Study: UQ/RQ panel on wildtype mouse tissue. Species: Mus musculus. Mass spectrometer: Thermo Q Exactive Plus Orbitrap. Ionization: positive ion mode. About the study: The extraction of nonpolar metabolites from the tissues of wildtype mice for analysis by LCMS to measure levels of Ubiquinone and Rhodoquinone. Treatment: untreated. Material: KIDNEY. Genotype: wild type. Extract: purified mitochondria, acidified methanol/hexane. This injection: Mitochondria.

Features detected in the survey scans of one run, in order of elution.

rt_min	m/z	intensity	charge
1.21	692.542	5.1e4	-
1.21	873.709	5.0e4	-
1.21	859.535	7.3e4	-
1.21	853.527	5.3e4	-
1.21	704.572	5.1e4	1
1.22	874.503	3.6e4	-
1.22	931.580	4.0e4	-
1.22	944.484	3.9e4	-
1.22	908.617	6.9e4	-
1.22	853.532	4.9e4	-
1.23	816.727	6.3e4	-
1.23	792.278	4.4e4	-
1.23	857.566	1.1e5	-
1.23	614.484	7.1e4	-
1.23	757.552	5.7e4	-
1.24	749.522	4.0e4	-
1.24	692.536	5.3e4	-
1.25	704.564	4.2e4	-
1.25	764.522	7.1e4	-
1.25	927.749	7.0e4	-
1.25	908.613	6.9e4	-
1.26	792.896	6.3e4	-
1.26	935.528	4.8e4	-
1.26	749.534	3.6e4	-
1.26	853.535	5.5e4	-
1.27	925.504	6.1e4	-
1.27	861.523	3.6e4	-
1.27	950.531	3.7e4	-
1.27	768.928	3.6e4	-
1.27	861.534	4.5e4	-
1.28	764.541	8.7e4	-
1.28	731.585	7.4e4	-
1.28	873.713	4.7e4	-
1.29	816.727	6.5e4	-
1.29	704.568	5.0e4	1
1.29	850.499	4.1e4	-
1.29	874.503	3.7e4	-
1.30	853.533	5.0e4	-
1.31	850.497	3.9e4	-
1.32	864.596	6.6e4	-
1.32	822.459	5.9e4	-
1.32	688.206	4.1e4	-
1.32	692.537	4.8e4	-
1.32	935.530	4.8e4	-
1.32	800.540	4.7e4	-
1.32	738.540	4.5e4	-
1.32	797.594	5.4e4	-
1.33	601.521	4.7e4	-
1.33	874.532	3.8e4	-
1.33	816.705	5.8e4	-
1.33	878.554	3.9e4	-
1.33	845.549	3.7e4	-
1.34	854.578	6.4e4	-
1.35	852.511	9.1e4	-
1.35	765.548	5.6e4	-
1.36	792.896	5.6e4	1
1.36	853.524	4.8e4	-
1.36	861.528	3.7e4	-
1.36	858.526	1.0e5	-
1.37	876.550	9.3e4	-
1.37	927.748	6.9e4	-
1.37	716.534	4.5e4	-
1.37	855.563	3.5e4	-
1.37	927.528	4.3e4	-
1.37	949.515	3.7e4	-
1.37	944.488	3.7e4	-
1.38	763.607	5.3e4	-
1.38	792.277	4.5e4	-
1.38	850.488	4.5e4	-
1.38	865.601	5.4e4	-
1.38	935.541	5.3e4	-
1.38	692.539	5.3e4	-
1.38	816.728	5.5e4	-
1.39	741.525	5.4e4	-
1.39	850.503	3.6e4	-
1.39	853.523	5.3e4	-
1.39	864.588	8.4e4	-
1.39	861.537	4.0e4	-
1.40	877.545	4.9e4	-
1.40	792.279	4.1e4	-
1.40	854.581	6.3e4	-
1.40	886.541	6.8e4	-
1.40	882.479	6.6e4	-
1.40	873.711	4.8e4	-
1.40	605.545	7.1e4	-
1.41	716.546	6.8e4	1
1.41	749.524	4.1e4	-
1.41	842.605	6.3e4	-
1.41	883.515	5.8e4	-
1.41	944.496	4.1e4	-
1.42	931.583	5.5e4	-
1.42	749.535	3.9e4	-
1.42	741.526	5.4e4	-
1.42	878.540	3.6e4	-
1.42	764.610	1.3e5	-
1.42	822.477	5.7e4	-
1.42	692.538	4.7e4	-
1.42	927.531	4.3e4	-
1.43	797.595	5.8e4	-
1.43	874.531	3.7e4	-
1.44	765.551	6.3e4	-
1.44	816.727	5.8e4	-
1.44	935.532	4.9e4	-
1.44	850.481	4.7e4	-
1.44	822.455	5.3e4	-
1.44	866.451	5.3e4	-
1.44	737.580	3.9e4	-
1.44	865.601	4.4e4	-
1.44	874.500	3.5e4	-
1.45	860.506	6.9e4	-
1.45	816.704	6.0e4	-
1.45	891.604	3.9e4	-
1.45	672.527	7.5e4	1
1.45	882.479	5.2e4	-
1.45	958.523	5.1e4	-
1.46	908.617	7.9e4	-
1.46	803.562	3.6e4	-
1.46	891.603	4.6e4	-
1.47	866.448	3.7e4	-
1.48	765.551	6.5e4	-
1.48	931.604	4.6e4	-
1.48	620.435	4.0e4	-
1.49	927.757	6.6e4	-
1.49	883.505	5.1e4	-
1.49	765.564	7.0e4	-
1.49	853.537	4.4e4	-
1.49	882.482	5.6e4	-
1.50	737.588	5.2e4	-
1.50	861.545	4.4e4	-
1.50	816.704	5.1e4	-
1.50	743.565	4.1e4	-
1.50	765.553	7.2e4	-
1.50	927.744	6.1e4	-
1.50	816.725	6.0e4	-
1.50	869.472	5.7e4	-
1.50	850.499	4.6e4	-
1.50	692.541	4.3e4	-
1.50	865.588	3.7e4	-
1.50	842.594	5.2e4	-
1.50	792.279	4.4e4	-
1.50	878.570	4.3e4	-
1.51	927.534	4.4e4	-
1.51	749.524	3.9e4	-
1.51	874.526	3.7e4	-
1.51	882.502	4.9e4	-
1.51	950.539	4.3e4	-
1.51	861.527	3.7e4	-
1.52	850.494	3.9e4	-
1.52	601.519	4.5e4	-
1.52	816.726	6.1e4	-
1.52	822.480	4.6e4	-
1.53	816.704	5.4e4	-
1.53	852.514	8.8e4	-
1.53	748.536	6.4e4	-
1.53	829.547	5.2e4	-
1.53	944.488	4.0e4	-
1.53	747.571	1.1e5	-
1.53	927.756	6.1e4	-
1.54	935.527	4.5e4	-
1.54	692.552	4.4e4	-
1.54	704.563	5.7e4	-
1.55	913.575	7.8e4	1
1.55	763.606	4.8e4	-
1.55	866.451	4.6e4	-
1.55	861.525	3.7e4	-
1.55	792.896	5.5e4	-
1.55	935.541	4.0e4	-
1.55	802.571	6.3e4	-
1.55	822.455	4.9e4	-
1.56	959.535	5.1e4	-
1.56	883.517	7.0e4	-
1.56	882.477	5.0e4	-
1.56	931.602	4.5e4	-
1.56	908.619	8.6e4	-
1.56	854.575	5.3e4	-
1.56	748.521	6.4e4	-
1.57	789.551	1.1e5	-
1.57	688.201	4.7e4	-
1.57	738.540	4.0e4	-
1.57	822.456	4.9e4	-
1.58	842.611	4.3e4	-
1.58	816.704	5.8e4	-
1.59	765.564	9.3e4	-
1.59	882.498	4.5e4	-
1.59	861.542	4.3e4	-
1.59	927.746	5.8e4	-
1.59	891.604	4.5e4	-
1.59	773.576	4.1e4	-
1.59	842.605	4.8e4	1
1.60	882.479	5.3e4	-
1.60	864.593	6.4e4	-
1.60	829.545	5.3e4	-
1.60	931.597	4.7e4	-
1.60	833.241	4.6e4	-
1.60	958.527	4.9e4	-
1.61	908.619	8.6e4	-
1.61	882.498	5.7e4	-
1.62	878.555	3.8e4	-
1.62	692.552	3.8e4	-
1.62	860.502	5.2e4	-
1.62	749.524	4.0e4	-
1.62	864.587	7.0e4	-
1.63	882.479	5.6e4	-
1.63	822.481	4.1e4	-
1.63	981.529	3.7e4	-
1.63	890.592	1.3e5	-
1.64	763.588	4.2e4	-
1.64	763.610	3.8e4	-
1.64	877.548	5.2e4	-
1.64	792.896	4.7e4	1
1.65	927.750	5.4e4	-
1.65	853.522	4.7e4	-
1.65	865.595	3.8e4	-
1.65	903.581	5.5e4	-
1.65	874.533	3.7e4	-
1.66	854.582	5.9e4	-
1.66	944.482	5.1e4	-
1.66	927.528	5.0e4	-
1.66	816.704	4.9e4	-
1.66	914.578	3.7e4	-
1.67	958.527	5.3e4	-
1.68	860.509	6.8e4	-
1.68	748.524	4.8e4	-
1.68	944.478	4.5e4	1
1.69	869.470	5.5e4	-
1.69	861.547	5.0e4	-
1.69	935.537	5.2e4	-
1.70	748.535	5.4e4	1
1.70	894.529	4.0e4	1
1.70	826.479	3.8e4	-
1.70	882.504	4.7e4	-
1.70	944.483	5.7e4	-
1.70	825.465	5.3e4	-
1.70	878.578	4.8e4	-
1.70	943.487	5.6e4	-
1.70	874.533	3.7e4	-
1.71	883.521	6.8e4	-
1.71	853.510	5.3e4	-
1.71	824.455	4.5e4	-
1.72	748.523	6.4e4	-
1.72	816.704	4.7e4	-
1.72	914.572	4.1e4	-
1.72	854.574	5.4e4	-
1.72	942.473	4.3e4	-
1.73	866.451	4.7e4	-
1.73	959.536	4.3e4	-
1.73	845.553	3.8e4	-
1.74	833.595	4.5e4	-
1.74	878.597	3.8e4	-
1.74	931.594	4.7e4	-
1.74	850.486	4.9e4	-
1.74	853.521	4.3e4	-
1.74	763.610	3.8e4	-
1.75	882.480	5.9e4	-
1.75	874.531	3.6e4	-
1.75	894.534	3.6e4	-
1.75	765.565	8.5e4	-
1.75	935.541	4.3e4	1
1.76	822.482	3.8e4	-
1.76	926.530	5.6e4	-
1.76	927.522	5.4e4	-
1.76	877.611	7.7e4	-
1.76	898.575	6.2e4	-
1.77	743.569	3.6e4	-
1.77	765.565	9.9e4	-
1.77	876.603	1.5e5	-
1.78	858.576	7.0e4	-
1.78	816.725	6.0e4	-
1.78	863.573	6.5e4	-
1.79	942.480	5.5e4	-
1.79	748.521	5.2e4	-
1.79	850.481	4.6e4	-
1.79	611.186	5.4e4	-
1.79	894.531	3.9e4	-
1.80	914.579	3.9e4	-
1.80	763.609	3.8e4	-
1.80	918.550	3.6e4	-
1.80	927.748	5.8e4	-
1.81	853.529	4.2e4	-
1.81	931.602	4.8e4	-
1.81	803.558	3.9e4	-
1.82	743.568	3.9e4	-
1.82	797.596	4.7e4	-
1.82	869.472	4.6e4	-
1.82	773.587	3.8e4	-
1.82	893.524	4.2e4	-
1.82	878.574	4.0e4	-
1.83	763.591	3.6e4	-
1.83	854.582	5.2e4	-
1.83	765.547	1.2e5	-
1.84	883.519	8.1e4	-
1.84	882.479	5.1e4	-
1.84	748.537	4.6e4	-
1.84	873.711	4.5e4	-
1.84	763.607	3.6e4	-
1.85	692.545	3.7e4	-
1.85	765.565	1.1e5	-
1.85	891.605	4.6e4	-
1.85	877.565	4.4e4	-
1.86	853.520	3.8e4	-
1.86	935.532	4.5e4	1
1.87	882.500	4.9e4	-
1.88	894.534	3.6e4	-
1.88	822.486	3.5e4	-
1.89	789.551	1.1e5	-
1.89	748.521	4.9e4	-
1.89	731.580	4.8e4	-
1.89	789.528	1.0e5	-
1.89	877.551	5.0e4	-
1.90	765.564	1.0e5	-
1.90	852.512	7.9e4	1
1.90	749.523	3.6e4	-
1.90	816.703	5.0e4	-
1.91	864.585	6.0e4	-
1.91	935.537	5.1e4	-
1.91	927.524	4.6e4	-
1.91	765.546	1.2e5	-
1.91	860.511	3.9e4	-
1.91	931.604	4.6e4	-
1.92	731.587	5.7e4	-
1.92	805.567	5.4e4	-
1.92	914.582	3.6e4	-
1.92	859.532	8.2e4	-
1.92	850.493	4.9e4	-
1.93	765.566	9.7e4	-
1.93	763.608	3.9e4	-
1.93	853.534	3.7e4	-
1.94	931.584	4.4e4	-
1.94	850.480	4.7e4	-
1.94	748.521	5.5e4	-
1.94	861.605	4.9e4	-
1.95	931.604	4.4e4	-
1.95	866.450	4.0e4	-
1.95	944.486	4.3e4	-
1.96	765.547	1.2e5	-
1.96	861.628	7.8e4	-
1.96	763.610	3.7e4	-
1.96	878.573	3.8e4	-
1.96	743.572	3.6e4	-
1.96	860.628	1.3e5	-
1.96	882.612	8.9e4	-
1.97	858.529	7.6e4	-
1.97	877.544	5.3e4	-
1.97	908.620	9.0e4	-
1.97	893.519	4.1e4	-
1.97	862.629	3.7e4	-
1.98	789.528	1.1e5	-
1.98	914.585	3.7e4	-
1.99	816.725	6.4e4	-
1.99	858.560	6.6e4	-
1.99	864.588	5.3e4	-
1.99	852.520	6.7e4	-
1.99	931.606	4.4e4	-
2.00	927.534	4.6e4	-
2.00	797.599	4.2e4	-
2.00	853.522	4.2e4	-
2.00	803.553	3.5e4	-
2.01	860.607	5.2e4	-
2.01	800.674	3.7e4	-
2.02	773.578	4.3e4	-
2.02	816.725	5.5e4	-
2.02	748.538	5.1e4	-
2.02	850.491	4.6e4	-
2.03	731.576	4.8e4	-
2.03	692.546	3.6e4	-
2.03	877.554	5.8e4	1
2.04	927.532	4.7e4	-
2.04	748.523	5.1e4	-
2.05	860.489	3.9e4	-
2.05	882.502	4.2e4	-
2.05	869.492	3.6e4	-
2.05	853.534	3.5e4	-
2.06	858.564	6.2e4	-
2.06	860.609	4.3e4	-
2.06	800.673	3.5e4	-
2.06	914.575	4.0e4	-
2.06	733.560	4.1e4	-
2.06	763.611	4.4e4	-
2.06	741.527	3.7e4	-
2.07	797.603	4.5e4	-
2.08	858.573	8.9e4	-
2.08	860.639	4.7e4	-
2.08	864.585	5.2e4	-
2.08	843.610	4.5e4	-
2.08	692.546	3.8e4	-
2.08	852.530	7.0e4	-
2.08	743.569	4.0e4	-
2.08	789.551	1.2e5	-
2.08	927.747	6.1e4	-
2.08	731.586	4.8e4	-
2.09	884.522	6.8e4	-
2.09	914.572	3.7e4	-
2.09	878.566	3.7e4	-
2.10	803.551	4.0e4	-
2.10	927.749	6.6e4	-
2.10	873.711	5.0e4	-
2.10	931.603	4.7e4	-
2.10	792.896	4.6e4	-
2.10	763.593	3.8e4	-
2.10	692.558	3.8e4	-
